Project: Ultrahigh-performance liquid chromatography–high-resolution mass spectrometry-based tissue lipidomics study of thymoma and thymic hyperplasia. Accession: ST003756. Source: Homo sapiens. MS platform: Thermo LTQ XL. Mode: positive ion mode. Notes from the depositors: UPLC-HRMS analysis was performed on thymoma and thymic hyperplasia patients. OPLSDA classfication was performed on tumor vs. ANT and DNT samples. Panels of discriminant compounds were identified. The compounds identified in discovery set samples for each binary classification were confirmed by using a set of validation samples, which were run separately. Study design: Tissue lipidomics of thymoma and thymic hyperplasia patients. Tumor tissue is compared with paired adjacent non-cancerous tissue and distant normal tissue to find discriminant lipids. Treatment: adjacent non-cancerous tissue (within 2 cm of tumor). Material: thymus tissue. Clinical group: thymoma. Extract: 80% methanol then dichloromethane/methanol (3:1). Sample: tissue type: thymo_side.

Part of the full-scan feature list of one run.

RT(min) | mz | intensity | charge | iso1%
16.72 | 224.949 | 1.2e4 | 2 | 43
16.72 | 618.107 | 1.1e4 | - | -
16.72 | 873.101 | 1.1e4 | 2 | 96
16.72 | 218.320 | 9.2e3 | - | -
16.72 | 930.840 | 8.6e3 | - | -
16.72 | 315.363 | 8.0e3 | - | -
16.72 | 982.874 | 7.8e3 | 1 | 66
16.72 | 856.739 | 7.7e3 | - | -
16.72 | 241.450 | 7.6e3 | - | -
16.72 | 837.721 | 7.0e3 | - | -
16.72 | 873.128 | 6.7e3 | - | -
16.72 | 172.133 | 6.1e3 | - | -
16.72 | 596.596 | 6.0e3 | - | -
16.73 | 103.092 | 7.3e4 | - | -
16.73 | 196.829 | 4.0e4 | - | -
16.73 | 873.687 | 3.2e4 | 1 | 40
16.73 | 198.713 | 2.0e4 | - | -
16.73 | 225.201 | 1.1e4 | - | -
16.73 | 942.806 | 1.1e4 | - | -
16.73 | 965.791 | 1.1e4 | - | -
16.73 | 939.808 | 1.0e4 | 1 | 91
16.73 | 873.030 | 9.9e3 | - | -
16.73 | 873.018 | 8.0e3 | - | -
16.73 | 360.361 | 6.7e3 | - | -
16.73 | 873.159 | 5.9e3 | - | -
16.73 | 524.458 | 5.8e3 | - | -
16.73 | 198.718 | 4.9e3 | - | -
16.73 | 752.747 | 4.5e3 | - | -
16.75 | 100.313 | 2.5e4 | - | -
16.75 | 954.845 | 2.4e4 | 1 | 62
16.75 | 899.843 | 2.2e4 | - | -
16.75 | 919.710 | 2.0e4 | 1 | 80
16.75 | 901.771 | 1.4e4 | - | -
16.75 | 198.715 | 9.4e3 | - | -
16.75 | 881.753 | 9.4e3 | 1 | 82
16.75 | 228.149 | 6.1e3 | - | -
16.76 | 212.148 | 8.6e3 | - | -
16.76 | 957.863 | 7.3e3 | - | -
16.78 | 429.249 | 8.2e3 | - | -
16.78 | 977.831 | 7.4e3 | - | -
16.78 | 926.775 | 7.4e3 | 1 | 62
16.78 | 241.454 | 4.8e3 | - | -
16.78 | 187.126 | 4.7e3 | - | -
16.78 | 384.934 | 4.6e3 | - | -
16.79 | 825.692 | 7.3e3 | - | -
16.79 | 240.180 | 2.9e3 | - | -
16.81 | 836.750 | 1.1e4 | - | -
16.81 | 388.340 | 5.1e3 | - | -
16.81 | 821.763 | 4.8e3 | - | -
16.81 | 307.054 | 4.2e3 | - | -
16.81 | 734.735 | 3.9e3 | - | -
16.81 | 867.681 | 3.9e3 | - | -
16.82 | 325.219 | 8.7e3 | - | -
16.82 | 158.963 | 4.8e3 | - | -
16.84 | 839.707 | 7.9e3 | 1 | 49
16.84 | 865.722 | 7.6e3 | - | -
16.84 | 352.247 | 4.5e3 | - | -
16.84 | 891.736 | 4.3e3 | - | -
16.84 | 265.007 | 3.5e3 | - | -
16.86 | 102.757 | 4.2e4 | - | -
16.86 | 978.845 | 4.1e4 | 1 | 70
16.86 | 912.797 | 2.5e4 | 1 | 52
16.86 | 102.869 | 2.4e4 | - | -
16.86 | 940.828 | 9.5e3 | 1 | 74
16.86 | 929.751 | 7.6e3 | 1 | 80
16.86 | 813.692 | 5.4e3 | 1 | 72
16.86 | 945.726 | 4.8e3 | - | -
16.86 | 272.937 | 3.5e3 | - | -
16.86 | 955.768 | 3.4e3 | - | -
16.87 | 324.216 | 5.9e4 | - | -
16.87 | 436.340 | 4.5e4 | - | -
16.87 | 115.122 | 1.3e4 | - | -
16.87 | 105.872 | 1.2e4 | - | -
16.87 | 955.834 | 7.6e3 | - | -
16.87 | 218.138 | 5.8e3 | - | -
16.87 | 892.739 | 4.2e3 | - | -
16.87 | 105.983 | 3.8e3 | - | -
16.89 | 825.772 | 2.8e4 | 1 | 24
16.89 | 143.153 | 4.6e3 | - | -
16.89 | 250.971 | 3.8e3 | - | -
16.89 | 312.016 | 3.3e3 | - | -
16.91 | 891.821 | 3.4e3 | - | -
16.91 | 158.081 | 3.1e3 | - | -
16.92 | 766.725 | 3.3e3 | - | -
16.92 | 948.803 | 3.0e3 | - | -
16.94 | 879.807 | 1.5e4 | - | -
16.95 | 901.715 | 1.7e4 | 1 | 90
16.95 | 900.900 | 1.6e4 | - | -
16.95 | 848.704 | 1.1e4 | - | -
16.95 | 875.150 | 7.6e3 | - | -
16.95 | 134.986 | 4.6e3 | - | -
16.97 | 874.865 | 6.5e4 | 1 | 57
16.97 | 875.706 | 3.5e4 | - | -
16.97 | 875.892 | 2.2e4 | - | -
16.97 | 198.710 | 2.1e4 | - | -
16.97 | 874.538 | 1.5e4 | 2 | 101
16.97 | 875.123 | 1.1e4 | 2 | 76
16.97 | 858.756 | 1.0e4 | - | -
16.97 | 190.781 | 7.9e3 | - | -
16.97 | 222.038 | 5.2e3 | - | -
16.98 | 849.749 | 4.6e4 | - | -
16.98 | 196.824 | 4.4e4 | - | -
16.98 | 905.751 | 4.2e4 | - | -
16.98 | 931.836 | 3.6e4 | 1 | 29
16.98 | 283.741 | 3.5e4 | - | -
16.98 | 903.788 | 3.0e4 | 1 | 82
16.98 | 225.203 | 2.2e4 | 2 | 46
16.98 | 875.656 | 1.4e4 | - | -
16.98 | 965.818 | 1.4e4 | - | -
16.98 | 212.195 | 1.4e4 | - | -
16.98 | 875.057 | 1.4e4 | - | -
16.98 | 218.824 | 1.4e4 | - | -
16.98 | 852.774 | 1.3e4 | - | -
16.98 | 225.453 | 1.3e4 | - | -
16.98 | 221.915 | 1.1e4 | - | -
16.98 | 196.821 | 1.1e4 | - | -
16.98 | 883.772 | 1.0e4 | 1 | 88
16.98 | 827.707 | 9.8e3 | - | -
16.98 | 198.715 | 9.6e3 | - | -
16.98 | 241.457 | 8.8e3 | - | -
16.98 | 315.373 | 7.5e3 | - | -
16.98 | 577.482 | 6.5e3 | - | -
16.98 | 225.957 | 6.3e3 | - | -
17.00 | 875.846 | 5.4e4 | 1 | 20
17.00 | 218.699 | 4.2e4 | 2 | 22
17.00 | 904.842 | 2.9e4 | - | -
17.00 | 901.862 | 2.8e4 | - | -
17.00 | 875.916 | 2.5e4 | - | -
17.00 | 198.712 | 2.5e4 | - | -
17.00 | 218.949 | 2.4e4 | - | -
17.00 | 198.708 | 2.4e4 | - | -
17.00 | 921.725 | 1.7e4 | 1 | 69
17.00 | 875.969 | 1.5e4 | - | -
17.00 | 875.646 | 1.4e4 | 3 | 106
17.00 | 874.526 | 1.3e4 | 2 | 126
17.00 | 618.126 | 1.3e4 | - | -
17.00 | 822.727 | 1.2e4 | - | -
17.00 | 958.876 | 1.2e4 | - | -
17.00 | 875.638 | 1.1e4 | 3 | 137
17.00 | 875.944 | 1.1e4 | - | -
17.00 | 603.487 | 7.9e3 | - | -
17.00 | 575.438 | 7.8e3 | - | -
17.00 | 823.783 | 7.4e3 | - | -
17.00 | 154.533 | 4.7e3 | - | -
17.01 | 196.826 | 4.1e4 | - | -
17.01 | 895.710 | 3.6e4 | 1 | 49
17.01 | 273.493 | 3.1e4 | - | -
17.01 | 900.703 | 2.2e4 | - | -
17.01 | 794.837 | 2.1e4 | - | -
17.01 | 874.482 | 2.1e4 | 2 | 70
17.01 | 429.255 | 1.9e4 | - | -
17.01 | 900.671 | 1.6e4 | 1 | 50
17.01 | 959.878 | 1.6e4 | - | -
17.01 | 875.085 | 1.6e4 | - | -
17.01 | 848.855 | 1.4e4 | - | -
17.01 | 875.067 | 1.3e4 | 2 | 99
17.01 | 874.510 | 1.2e4 | 2 | 116
17.01 | 875.156 | 1.1e4 | 2 | 114
17.01 | 857.778 | 1.1e4 | - | -
17.01 | 196.906 | 1.0e4 | - | -
17.01 | 875.991 | 9.4e3 | - | -
17.01 | 196.745 | 8.3e3 | - | -
17.01 | 601.484 | 8.3e3 | - | -
17.01 | 1142.254 | 8.0e3 | - | -
17.01 | 175.163 | 7.3e3 | - | -
17.01 | 901.089 | 5.5e3 | - | -
17.03 | 103.316 | 5.0e4 | - | -
17.03 | 906.754 | 2.6e4 | 1 | 45
17.03 | 100.537 | 2.2e4 | - | -
17.03 | 874.565 | 1.8e4 | 3 | 125
17.03 | 902.882 | 1.1e4 | - | -
17.03 | 198.705 | 1.0e4 | - | -
17.03 | 918.808 | 1.0e4 | - | -
17.03 | 869.698 | 9.5e3 | - | -
17.04 | 196.829 | 3.3e4 | - | -
17.04 | 876.754 | 2.4e4 | - | -
17.04 | 853.723 | 2.3e4 | 1 | 50
17.04 | 902.904 | 1.1e4 | - | -
17.04 | 856.773 | 8.7e3 | - | -
17.04 | 198.700 | 6.8e3 | - | -
17.06 | 794.811 | 7.0e3 | - | -
17.07 | 250.971 | 4.4e3 | - | -
17.07 | 884.804 | 4.1e3 | - | -
17.09 | 954.844 | 7.2e4 | 1 | 61
17.09 | 952.828 | 6.3e4 | 1 | 78
17.09 | 980.859 | 1.9e4 | 1 | 63
17.09 | 978.843 | 8.4e3 | - | -
17.09 | 897.769 | 8.2e3 | - | -
17.09 | 871.756 | 5.3e3 | - | -
17.09 | 464.370 | 4.6e3 | - | -
17.09 | 133.104 | 4.2e3 | - | -
17.09 | 931.768 | 3.3e3 | - | -
17.09 | 783.726 | 3.3e3 | - | -
17.10 | 780.704 | 5.9e3 | - | -
17.10 | 766.689 | 5.0e3 | - | -
17.10 | 858.787 | 4.7e3 | - | -
17.10 | 842.725 | 4.6e3 | - | -
17.10 | 118.122 | 4.0e3 | - | -
17.10 | 751.734 | 3.9e3 | - | -
17.10 | 807.760 | 3.5e3 | - | -
17.10 | 224.956 | 3.1e3 | - | -
17.10 | 272.937 | 2.9e3 | - | -
17.12 | 914.812 | 4.4e4 | 1 | 51
17.12 | 942.843 | 1.6e4 | 1 | 85
17.12 | 832.772 | 4.1e3 | - | -
17.12 | 122.096 | 3.9e3 | - | -
17.14 | 324.216 | 6.7e4 | - | -
17.14 | 867.737 | 7.8e3 | 1 | 85
17.14 | 893.752 | 7.4e3 | 1 | 55
17.14 | 101.871 | 5.6e3 | - | -
17.14 | 114.090 | 5.5e3 | - | -
17.14 | 750.729 | 5.0e3 | - | -
17.14 | 883.713 | 3.3e3 | - | -
17.15 | 103.130 | 2.8e4 | - | -
17.15 | 841.722 | 7.1e3 | - | -
17.15 | 102.129 | 6.0e3 | - | -
17.15 | 845.696 | 5.5e3 | - | -
17.15 | 868.739 | 5.2e3 | - | -
17.15 | 709.511 | 4.2e3 | - | -
17.15 | 186.043 | 3.7e3 | - | -
17.15 | 228.989 | 3.4e3 | - | -
17.15 | 598.575 | 2.9e3 | - | -
17.17 | 436.340 | 4.2e4 | - | -
17.17 | 829.722 | 1.0e4 | 1 | 66
17.17 | 880.829 | 9.5e3 | - | -
17.17 | 352.247 | 5.2e3 | - | -
17.17 | 318.942 | 4.8e3 | - | -
17.19 | 544.454 | 3.7e3 | - | -
17.20 | 100.075 | 3.4e3 | - | -
17.23 | 103.540 | 4.9e4 | - | -
17.23 | 196.826 | 2.1e4 | - | -
17.23 | 100.761 | 1.9e4 | - | -
17.23 | 903.023 | 5.1e3 | - | -
17.23 | 196.908 | 5.0e3 | - | -
17.25 | 956.859 | 5.2e4 | 1 | 67
17.25 | 103.205 | 2.5e4 | - | -
17.25 | 877.728 | 2.1e4 | 1 | 38
17.25 | 903.877 | 1.9e4 | 1 | 71
17.25 | 879.837 | 1.8e4 | - | -
17.25 | 877.676 | 1.6e4 | - | -
17.25 | 198.713 | 1.4e4 | - | -
17.25 | 225.707 | 1.4e4 | - | -
17.25 | 219.453 | 1.3e4 | - | -
17.25 | 877.980 | 9.4e3 | - | -
17.25 | 876.527 | 9.3e3 | 2 | 125
17.25 | 903.915 | 8.4e3 | - | -
17.25 | 877.622 | 8.4e3 | - | -
17.25 | 877.603 | 7.8e3 | 3 | 98
17.25 | 225.957 | 7.7e3 | - | -
17.25 | 219.328 | 7.7e3 | - | -
17.25 | 877.180 | 7.2e3 | - | -
17.25 | 124.038 | 6.3e3 | - | -
17.25 | 241.452 | 5.9e3 | - | -
17.25 | 222.419 | 5.8e3 | - | -
17.25 | 603.475 | 5.5e3 | - | -
17.25 | 934.850 | 5.5e3 | - | -
17.25 | 487.037 | 5.5e3 | - | -
17.25 | 861.778 | 5.3e3 | - | -
17.25 | 154.530 | 4.7e3 | - | -
17.25 | 194.059 | 4.6e3 | - | -
17.26 | 903.848 | 3.6e4 | - | -
17.26 | 904.869 | 3.2e4 | 1 | 41
17.26 | 878.779 | 2.6e4 | 1 | 42
17.26 | 219.203 | 2.5e4 | 2 | 23
17.26 | 905.802 | 1.7e4 | 1 | 62
17.26 | 198.711 | 1.4e4 | - | -
17.26 | 917.821 | 1.4e4 | - | -
17.26 | 794.839 | 1.3e4 | - | -
17.26 | 877.055 | 1.1e4 | - | -
17.26 | 960.891 | 1.0e4 | 1 | 60
17.26 | 876.553 | 9.8e3 | 3 | 224
17.26 | 965.803 | 9.8e3 | - | -
17.26 | 877.612 | 8.2e3 | 3 | 94
17.26 | 226.209 | 8.1e3 | - | -
17.26 | 212.699 | 5.8e3 | - | -
17.26 | 946.840 | 5.7e3 | - | -
17.26 | 198.719 | 5.6e3 | - | -
17.26 | 920.825 | 5.0e3 | - | -
17.26 | 877.219 | 4.3e3 | - | -
17.26 | 755.220 | 3.7e3 | - | -
17.28 | 907.767 | 4.2e4 | 1 | 53
17.28 | 897.727 | 2.2e4 | 1 | 54
17.28 | 902.749 | 1.8e4 | 1 | 77
17.28 | 876.688 | 1.8e4 | 1 | 82
17.28 | 273.493 | 1.8e4 | - | -
17.28 | 429.247 | 1.1e4 | - | -
17.28 | 903.746 | 8.3e3 | - | -
17.28 | 885.794 | 8.3e3 | - | -
17.28 | 577.483 | 7.2e3 | - | -
17.28 | 212.148 | 5.4e3 | - | -
17.28 | 854.789 | 5.1e3 | - | -
17.28 | 524.458 | 4.8e3 | - | -
17.28 | 577.427 | 4.5e3 | - | -
17.28 | 1111.649 | 3.5e3 | - | -
17.29 | 881.752 | 6.7e4 | 1 | 57
17.29 | 923.740 | 1.5e4 | 1 | 53
17.29 | 198.709 | 1.0e4 | - | -
17.29 | 902.949 | 9.0e3 | - | -
17.29 | 618.114 | 7.6e3 | - | -
17.29 | 603.492 | 7.4e3 | 1 | 42
17.29 | 315.367 | 5.4e3 | - | -
17.31 | 855.739 | 1.9e4 | 1 | 69
17.31 | 858.788 | 1.9e4 | 1 | 69
17.31 | 884.802 | 5.9e3 | - | -
17.31 | 190.776 | 3.0e3 | - | -
17.33 | 832.774 | 7.7e3 | 1 | 74
17.33 | 502.291 | 7.6e3 | - | -
17.33 | 758.735 | 6.8e3 | - | -
17.33 | 871.713 | 6.5e3 | - | -
17.34 | 784.750 | 2.1e4 | 1 | 49
17.34 | 829.723 | 9.1e3 | - | -
17.34 | 429.242 | 5.2e3 | - | -
17.36 | 886.817 | 5.8e3 | 1 | 75
17.37 | 134.986 | 4.8e3 | - | -
17.37 | 889.836 | 3.6e3 | - | -
17.39 | 916.828 | 4.2e4 | 1 | 54
17.39 | 860.805 | 9.5e3 | 1 | 57
17.39 | 982.876 | 6.9e3 | 1 | 62
17.39 | 942.844 | 4.8e3 | - | -
17.39 | 809.776 | 4.5e3 | - | -
17.39 | 478.290 | 4.2e3 | - | -
17.39 | 194.117 | 4.0e3 | - | -
17.41 | 944.858 | 1.6e4 | 1 | 68
17.41 | 834.788 | 8.0e3 | 1 | 62
17.41 | 895.769 | 3.7e3 | - | -
17.42 | 808.771 | 4.5e3 | - | -
17.42 | 794.845 | 4.0e3 | - | -
17.42 | 758.221 | 3.3e3 | - | -
17.44 | 857.753 | 2.0e4 | 1 | 63
17.44 | 778.762 | 5.2e3 | 1 | 56
17.44 | 880.795 | 3.1e3 | - | -
17.46 | 873.726 | 5.4e3 | 1 | 48
17.48 | 852.754 | 3.4e3 | - | -
17.49 | 984.891 | 7.5e3 | 1 | 73
17.51 | 103.540 | 1.0e4 | - | -
17.53 | 103.653 | 6.4e4 | - | -
17.53 | 103.764 | 3.5e4 | - | -
17.53 | 925.757 | 1.1e4 | 1 | 57
17.53 | 226.210 | 3.7e3 | - | -
17.54 | 100.762 | 5.4e4 | - | -
17.54 | 909.784 | 2.9e4 | 1 | 61
17.54 | 909.851 | 1.0e4 | - | -
17.54 | 906.808 | 7.8e3 | - | -
17.54 | 988.922 | 4.7e3 | 1 | 42
17.54 | 848.802 | 4.4e3 | - | -
17.54 | 888.870 | 3.5e3 | 1 | 67
17.54 | 880.797 | 3.2e3 | - | -
17.56 | 883.768 | 1.5e4 | 1 | 70
17.56 | 932.826 | 7.7e3 | 1 | 54
17.56 | 905.784 | 7.0e3 | 1 | 77
17.56 | 935.799 | 5.4e3 | 1 | 49
17.56 | 899.742 | 5.1e3 | 1 | 76
17.56 | 794.838 | 4.6e3 | - | -
17.56 | 429.237 | 4.3e3 | - | -
17.56 | 618.101 | 3.2e3 | - | -
17.58 | 886.819 | 3.3e3 | - | -
17.59 | 214.089 | 2.0e4 | - | -
17.59 | 196.826 | 1.0e4 | - | -
17.59 | 121.120 | 8.3e3 | - | -
17.59 | 812.782 | 5.9e3 | 1 | 56
17.59 | 502.290 | 4.3e3 | - | -
17.59 | 304.299 | 4.0e3 | - | -
17.61 | 786.767 | 4.3e4 | 1 | 45
17.61 | 888.834 | 6.2e3 | 1 | 62
17.63 | 760.751 | 1.3e4 | 1 | 56
17.64 | 892.830 | 3.6e4 | 1 | 56
17.64 | 205.085 | 2.1e4 | - | -
17.64 | 946.876 | 1.4e4 | 1 | 73
17.64 | 836.803 | 6.7e3 | - | -
17.64 | 916.866 | 3.7e3 | 1 | 53
17.66 | 920.860 | 2.2e4 | 1 | 62
17.66 | 867.818 | 1.5e4 | - | -
17.68 | 862.819 | 8.9e3 | 1 | 67
17.68 | 890.849 | 5.6e3 | 1 | 53
17.68 | 429.245 | 3.1e3 | - | -
17.70 | 100.986 | 2.8e4 | - | -
17.70 | 101.098 | 1.6e4 | - | -
17.70 | 196.821 | 8.4e3 | - | -
17.70 | 936.894 | 6.8e3 | - | -
17.70 | 852.827 | 3.5e3 | - | -
17.71 | 885.785 | 1.5e4 | 1 | 62
17.71 | 806.792 | 8.0e3 | 1 | 61
17.71 | 901.759 | 5.3e3 | - | -
17.71 | 837.807 | 3.3e3 | - | -
17.71 | 158.117 | 2.9e3 | - | -
17.77 | 196.824 | 7.1e3 | - | -
17.78 | 960.892 | 4.7e4 | 1 | 56
17.78 | 987.909 | 6.4e3 | - | -
17.78 | 927.773 | 3.6e3 | - | -
17.80 | 100.762 | 2.2e4 | 3 | 20
17.80 | 103.877 | 1.4e4 | - | -
17.80 | 100.874 | 1.2e4 | - | -
17.80 | 911.800 | 8.6e3 | 1 | 46
17.80 | 103.988 | 6.2e3 | - | -
17.82 | 116.143 | 6.7e4 | - | -
17.84 | 121.125 | 4.1e3 | - | -
17.87 | 814.797 | 6.3e3 | 1 | 43
17.91 | 864.834 | 4.1e3 | 1 | 65
